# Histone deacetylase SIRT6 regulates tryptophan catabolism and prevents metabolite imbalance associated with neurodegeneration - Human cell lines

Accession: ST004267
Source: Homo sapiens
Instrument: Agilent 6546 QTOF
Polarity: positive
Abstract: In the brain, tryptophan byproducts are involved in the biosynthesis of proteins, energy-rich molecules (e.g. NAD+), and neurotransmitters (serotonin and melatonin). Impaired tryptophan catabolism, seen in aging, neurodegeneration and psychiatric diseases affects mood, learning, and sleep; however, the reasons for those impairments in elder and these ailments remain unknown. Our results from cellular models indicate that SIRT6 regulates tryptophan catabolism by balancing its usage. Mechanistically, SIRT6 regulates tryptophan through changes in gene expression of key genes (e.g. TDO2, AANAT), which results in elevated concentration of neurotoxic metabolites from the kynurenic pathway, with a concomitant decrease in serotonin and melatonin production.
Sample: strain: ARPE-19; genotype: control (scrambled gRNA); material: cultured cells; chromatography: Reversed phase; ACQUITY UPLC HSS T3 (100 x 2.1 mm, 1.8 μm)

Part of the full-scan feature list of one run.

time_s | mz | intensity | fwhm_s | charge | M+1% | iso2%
208 | 121.092 | 3.2e4 | 8 | - | - | -
208 | 166.334 | 3.1e4 | 9 | - | - | -
208 | 166.368 | 2.9e4 | 9 | - | - | -
208 | 166.351 | 2.4e4 | 9 | - | - | -
208 | 383.126 | 2.3e4 | 5 | - | - | -
208 | 166.385 | 2.1e4 | 9 | - | - | -
208 | 534.190 | 2.1e4 | 5 | - | - | -
208 | 711.028 | 2.0e4 | 9 | - | - | -
208 | 138.091 | 1.8e4 | 9 | - | - | -
209 | 353.146 | 1.4e5 | 8 | 1 | 33 | -
209 | 449.223 | 1.2e5 | 8 | 1 | 23 | -
209 | 77.038 | 7.2e4 | 8 | - | - | -
209 | 166.300 | 6.2e4 | 10 | - | - | -
209 | 471.205 | 5.9e4 | 6 | 1 | 24 | -
209 | 725.992 | 5.7e4 | 9 | 1 | 53 | 15
209 | 397.110 | 5.4e4 | 8 | 1 | 20 | -
209 | 891.070 | 5.3e4 | 8 | 1 | 43 | 16
209 | 166.290 | 4.9e4 | 5 | - | - | -
209 | 739.026 | 4.8e4 | 9 | 1 | 26 | -
209 | 562.189 | 4.7e4 | 5 | 1 | 30 | -
209 | 291.100 | 4.0e4 | 11 | - | - | -
209 | 148.076 | 3.2e4 | 8 | - | - | -
209 | 584.171 | 3.1e4 | 5 | - | - | -
209 | 746.117 | 2.8e4 | 9 | 1 | 28 | -
209 | 913.052 | 2.5e4 | 8 | 1 | 40 | -
209 | 518.212 | 2.3e4 | 5 | - | - | -
209 | 144.102 | 2.3e4 | 8 | - | - | -
209 | 166.403 | 2.1e4 | 9 | 3 | 45 | -
209 | 166.438 | 1.9e4 | 9 | - | - | -
209 | 166.874 | 1.9e4 | 5 | - | - | -
209 | 93.070 | 1.9e4 | 8 | - | - | -
209 | 935.033 | 1.7e4 | 8 | 1 | 53 | -
210 | 912.308 | 3.1e4 | 8 | 1 | 46 | -
211 | 318.084 | 5.5e4 | 6 | - | - | -
211 | 268.126 | 2.7e4 | 8 | - | - | -
211 | 445.207 | 2.3e4 | 6 | - | - | -
213 | 246.144 | 1.4e5 | 8 | 1 | 12 | -
213 | 302.110 | 7.9e4 | 8 | 1 | 16 | -
213 | 317.110 | 2.8e4 | 9 | - | - | -
213 | 134.096 | 2.7e4 | 10 | - | - | -
214 | 275.042 | 1.2e5 | 6 | 1 | 17 | -
214 | 744.081 | 4.9e4 | 6 | 1 | 27 | -
214 | 766.063 | 4.7e4 | 6 | 1 | 28 | -
214 | 163.084 | 3.7e4 | 6 | - | - | -
214 | 788.044 | 3.2e4 | 6 | - | - | -
214 | 101.072 | 3.0e4 | 8 | - | - | -
214 | 123.069 | 2.4e4 | 6 | - | - | -
214 | 231.170 | 2.4e4 | 6 | - | - | -
214 | 101.086 | 2.2e4 | 6 | - | - | -
214 | 389.239 | 2.0e4 | 6 | - | - | -
214 | 810.026 | 2.0e4 | 6 | - | - | -
214 | 60.080 | 1.9e4 | 13 | - | - | -
214 | 495.147 | 1.9e4 | 5 | - | - | -
215 | 203.139 | 1.4e5 | 8 | 1 | 12 | -
215 | 416.111 | 8.3e4 | 6 | 1 | 19 | -
215 | 251.077 | 7.8e4 | 6 | - | - | -
215 | 220.060 | 5.3e4 | 6 | - | - | -
215 | 281.050 | 5.0e4 | 6 | 1 | 14 | -
215 | 392.181 | 4.5e4 | 8 | 1 | 21 | -
215 | 416.155 | 4.4e4 | 5 | - | - | -
215 | 289.033 | 3.9e4 | 6 | - | - | -
215 | 424.170 | 3.3e4 | 8 | 1 | 22 | -
215 | 238.100 | 2.8e4 | 6 | - | - | -
215 | 136.075 | 1.9e4 | 11 | - | - | -
216 | 174.112 | 7.1e4 | 6 | - | - | -
216 | 273.059 | 4.4e4 | 6 | - | - | -
216 | 253.118 | 2.9e4 | 8 | - | - | -
216 | 359.642 | 1.8e4 | 8 | 2 | 39 | -
218 | 161.018 | 9.6e4 | 10 | - | - | -
218 | 227.102 | 8.6e4 | 8 | 1 | 15 | -
218 | 249.084 | 7.4e4 | 8 | 1 | 12 | -
218 | 192.065 | 4.1e4 | 8 | - | - | -
218 | 285.051 | 3.6e4 | 6 | - | - | -
218 | 185.042 | 3.5e4 | 6 | - | - | -
218 | 231.074 | 2.3e4 | 6 | - | - | -
219 | 676.961 | 2.9e4 | 9 | 1 | 19 | -
219 | 96.921 | 2.2e4 | 13 | - | - | -
220 | 228.120 | 1.3e5 | 6 | 1 | 11 | -
220 | 182.079 | 8.7e4 | 8 | - | - | -
220 | 231.083 | 7.8e4 | 6 | - | - | -
220 | 160.096 | 6.1e4 | 6 | - | - | -
220 | 243.074 | 3.7e4 | 6 | - | - | -
220 | 197.042 | 2.4e4 | 6 | - | - | -
220 | 240.108 | 2.3e4 | 145 | - | - | -
220 | 308.122 | 2.0e4 | 11 | - | - | -
220 | 198.052 | 1.9e4 | 5 | - | - | -
221 | 234.079 | 8.0e4 | 6 | 1 | 13 | -
221 | 80.948 | 7.0e4 | 13 | - | - | -
221 | 218.138 | 4.0e4 | 8 | - | - | -
221 | 380.111 | 1.8e4 | 8 | - | - | -
223 | 447.230 | 6.9e4 | 4 | - | - | -
223 | 401.188 | 5.1e4 | 5 | - | - | -
223 | 255.131 | 4.2e4 | 5 | - | - | -
223 | 180.063 | 4.1e4 | 6 | - | - | -
223 | 405.158 | 3.3e4 | 5 | - | - | -
223 | 158.081 | 2.2e4 | 5 | - | - | -
223 | 311.123 | 2.1e4 | 8 | - | - | -
224 | 399.173 | 8.4e4 | 5 | - | - | -
224 | 277.128 | 3.1e4 | 8 | - | - | -
224 | 474.241 | 2.3e4 | 8 | - | - | -
224 | 468.194 | 2.1e4 | 5 | 1 | 37 | -
225 | 452.259 | 4.4e4 | 5 | 1 | 21 | -
225 | 335.180 | 4.3e4 | 11 | 1 | 22 | -
225 | 385.196 | 4.1e4 | 6 | 1 | 24 | -
225 | 480.197 | 3.7e4 | 10 | 1 | 20 | -
225 | 793.057 | 3.6e4 | 11 | 1 | 27 | -
225 | 360.181 | 3.3e4 | 13 | 1 | 21 | -
225 | 312.129 | 2.2e4 | 6 | - | - | -
225 | 787.047 | 2.2e4 | 9 | - | - | -
226 | 749.094 | 1.6e5 | 8 | 1 | 26 | 8
226 | 376.193 | 1.4e5 | 6 | 1 | 21 | -
226 | 771.076 | 1.1e5 | 9 | 1 | 25 | 9
226 | 477.182 | 1.1e5 | 8 | 1 | 25 | 13
226 | 780.023 | 9.9e4 | 8 | 1 | 36 | 11
226 | 499.165 | 7.4e4 | 5 | 1 | 24 | 10
226 | 505.173 | 7.0e4 | 8 | 1 | 22 | -
226 | 727.112 | 6.9e4 | 8 | 1 | 27 | -
226 | 150.049 | 6.5e4 | 8 | 2 | 12 | -
226 | 142.060 | 6.2e4 | 8 | - | - | -
226 | 59.049 | 5.9e4 | 6 | - | - | -
226 | 300.058 | 5.6e4 | 9 | - | - | -
226 | 158.035 | 5.5e4 | 8 | 2 | 13 | -
226 | 202.107 | 5.1e4 | 8 | - | - | -
226 | 280.055 | 4.4e4 | 9 | - | - | -
226 | 990.185 | 4.3e4 | 5 | 1 | 34 | -
226 | 702.301 | 4.1e4 | 5 | - | - | -
226 | 724.283 | 4.1e4 | 5 | - | - | -
226 | 425.165 | 3.8e4 | 10 | 1 | 16 | -
226 | 135.101 | 3.7e4 | 6 | - | - | -
226 | 117.091 | 3.7e4 | 6 | - | - | -
226 | 390.515 | 3.6e4 | 9 | 2 | 32 | -
226 | 802.005 | 3.4e4 | 9 | 1 | 47 | -
226 | 239.091 | 3.2e4 | 6 | - | - | -
226 | 493.147 | 3.0e4 | 5 | - | - | -
226 | 152.128 | 2.8e4 | 6 | - | - | -
226 | 264.053 | 2.6e4 | 8 | - | - | -
226 | 183.062 | 2.5e4 | 8 | - | - | -
226 | 521.147 | 2.4e4 | 5 | - | - | -
226 | 746.265 | 2.2e4 | 5 | - | - | -
226 | 231.102 | 2.1e4 | 8 | 2 | 37 | -
226 | 173.057 | 2.1e4 | 6 | - | - | -
226 | 279.191 | 2.0e4 | 9 | - | - | -
226 | 90.055 | 2.0e4 | 13 | - | - | -
226 | 345.111 | 1.9e4 | 5 | - | - | -
226 | 302.055 | 1.8e4 | 9 | - | - | -
226 | 765.060 | 1.8e4 | 8 | - | - | -
228 | 408.233 | 2.6e4 | 6 | - | - | -
228 | 288.191 | 2.3e4 | 8 | - | - | -
229 | 238.107 | 3.7e4 | 6 | - | - | -
229 | 322.040 | 2.6e4 | 11 | - | - | -
230 | 460.193 | 7.6e4 | 6 | - | - | -
230 | 209.128 | 5.9e4 | 6 | 1 | 15 | -
230 | 230.600 | 3.0e4 | 6 | - | - | -
231 | 197.128 | 7.5e4 | 6 | - | - | -
233 | 405.129 | 6.3e4 | 6 | 1 | 18 | -
233 | 174.148 | 5.1e4 | 6 | - | - | -
233 | 184.169 | 4.5e4 | 6 | - | - | -
233 | 241.115 | 2.3e4 | 10 | - | - | -
233 | 328.124 | 1.9e4 | 6 | - | - | -
234 | 164.037 | 1.5e5 | 6 | - | - | -
234 | 201.993 | 5.6e4 | 6 | - | - | -
234 | 184.096 | 2.2e4 | 11 | - | - | -
235 | 220.107 | 4.0e4 | 6 | - | - | -
235 | 424.163 | 3.5e4 | 9 | 2 | 45 | -
236 | 505.102 | 4.1e4 | 9 | 1 | 19 | -
236 | 126.022 | 3.5e4 | 172 | - | - | -
236 | 274.164 | 3.0e4 | 8 | - | - | -
236 | 146.117 | 2.6e4 | 16 | - | - | -
236 | 595.929 | 2.4e4 | 108 | 1 | 17 | -
238 | 218.138 | 1.0e5 | 8 | - | - | -
238 | 573.947 | 6.0e4 | 86 | - | - | -
238 | 101.059 | 4.5e4 | 8 | - | - | -
238 | 243.133 | 3.1e4 | 8 | - | - | -
239 | 561.921 | 2.3e4 | 163 | - | - | -
240 | 246.144 | 7.8e4 | 9 | - | - | -
240 | 82.945 | 2.2e4 | 101 | - | - | -
241 | 247.128 | 1.3e5 | 8 | 1 | 16 | -
241 | 449.223 | 1.1e5 | 8 | 1 | 22 | 5
241 | 509.005 | 9.6e4 | 159 | - | - | -
241 | 220.131 | 4.5e4 | 6 | - | - | -
241 | 549.970 | 2.4e4 | 175 | - | - | -
241 | 471.205 | 1.7e4 | 9 | 1 | 22 | -
243 | 281.149 | 3.7e4 | 10 | 1 | 19 | -
243 | 243.073 | 3.2e4 | 8 | - | - | -
243 | 628.900 | 2.1e4 | 158 | - | - | -
244 | 260.160 | 9.5e4 | 8 | 1 | 14 | -
244 | 171.062 | 4.6e4 | 6 | - | - | -
244 | 436.137 | 2.0e4 | 13 | - | - | -
245 | 325.088 | 2.2e4 | 8 | - | - | -
246 | 499.675 | 9.5e4 | 11 | 2 | 52 | -
246 | 105.042 | 5.7e4 | 229 | - | - | -
246 | 976.361 | 4.0e4 | 11 | 1 | 47 | 19
246 | 293.991 | 2.7e4 | 164 | - | - | -
246 | 998.343 | 2.3e4 | 13 | 1 | 59 | -
246 | 488.181 | 2.2e4 | 11 | - | - | -
246 | 499.171 | 2.0e4 | 13 | - | - | -
248 | 487.186 | 2.8e4 | 9 | - | - | -
248 | 151.035 | 2.7e4 | 213 | - | - | -
249 | 244.097 | 2.2e4 | 9 | 2 | 22 | -
249 | 467.223 | 1.7e4 | 8 | - | - | -
